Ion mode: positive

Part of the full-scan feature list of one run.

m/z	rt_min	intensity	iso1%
181.014	18.05	3.4e5	-
230.982	18.05	3.1e5	-
199.975	18.05	2.8e5	-
171.993	18.05	2.8e5	-
181.988	18.05	2.2e5	-
145.317	18.10	1.3e6	-
277.965	18.10	9.5e5	-
266.244	18.10	9.2e5	-
158.961	18.10	8.6e5	-
223.988	18.10	7.3e5	-
201.976	18.10	7.3e5	-
309.131	18.10	3.9e5	-
215.007	18.10	2.2e5	-
249.970	18.10	2.0e5	-
201.984	18.10	2.0e5	-
186.058	18.10	1.9e5	-
253.908	18.10	1.6e5	-
286.881	18.16	4.6e5	-
173.030	18.16	2.6e5	-
241.884	18.16	2.1e5	-
191.001	18.16	1.7e5	-
170.980	18.16	1.4e5	-
145.317	18.21	1.3e6	-
154.990	18.21	7.0e5	-
217.998	18.21	5.5e5	-
284.911	18.21	5.5e5	-
266.938	18.21	4.4e5	-
331.885	18.21	4.1e5	-
139.988	18.21	3.2e5	-
229.141	18.21	2.5e5	-
167.012	18.21	1.9e5	-
145.930	18.21	1.4e5	-
309.047	18.26	7.4e5	-
156.991	18.26	3.3e5	-
258.101	18.31	8.9e5	-
376.039	18.31	8.7e5	-
224.063	18.31	8.2e5	-
184.984	18.31	6.1e5	-
188.062	18.31	3.6e5	-
249.957	18.31	2.0e5	-
236.072	18.37	6.5e5	-
293.999	18.37	4.0e5	-
107.045	18.37	2.9e5	-
197.048	18.42	1.0e6	-
214.087	18.42	5.5e5	-
107.046	18.42	4.4e5	-
252.045	18.42	3.9e5	-
232.119	18.42	2.7e5	-
235.014	18.47	1.9e5	-
145.316	18.52	1.2e6	-
201.976	18.52	4.5e5	-
228.007	18.52	2.6e5	-
203.971	18.52	2.2e5	-
237.043	18.52	1.7e5	-
199.029	18.58	1.2e6	-
204.967	18.58	8.8e5	-
158.961	18.58	7.8e5	-
307.031	18.58	5.1e5	-
226.012	18.58	4.9e5	-
350.254	18.58	2.3e5	-
173.030	18.58	1.7e5	-
254.949	18.63	6.4e5	-
171.993	18.63	4.5e5	-
200.996	18.63	3.8e5	-
199.029	18.68	1.1e6	-
217.998	18.68	4.9e5	-
294.191	18.68	4.6e5	-
207.159	18.68	4.0e5	-
167.013	18.68	3.6e5	-
349.179	18.68	3.1e5	-
200.990	18.68	2.3e5	-
304.891	18.73	9.5e5	-
145.316	18.73	9.4e5	-
285.066	18.73	8.2e5	-
228.986	18.73	6.2e5	-
211.004	18.73	5.3e5	-
196.017	18.73	5.2e5	-
219.033	18.73	4.6e5	-
266.938	18.73	4.3e5	-
223.064	18.73	4.0e5	-
156.990	18.73	3.3e5	-
393.220	18.73	2.6e5	-
186.058	18.73	2.4e5	-
204.138	18.79	4.5e5	-
258.886	18.79	4.1e5	-
185.154	18.79	3.3e5	-
283.910	18.79	3.0e5	-
184.961	18.79	3.0e5	-
181.014	18.79	2.7e5	-
277.965	18.84	1.0e6	-
172.977	18.84	7.4e5	-
186.981	18.84	6.2e5	-
200.996	18.84	3.9e5	-
224.186	18.84	3.8e5	-
203.971	18.84	2.7e5	-
197.992	18.84	2.7e5	-
303.884	18.89	1.3e6	-
266.244	18.89	9.1e5	-
344.314	18.89	8.2e5	-
245.993	18.89	7.2e5	-
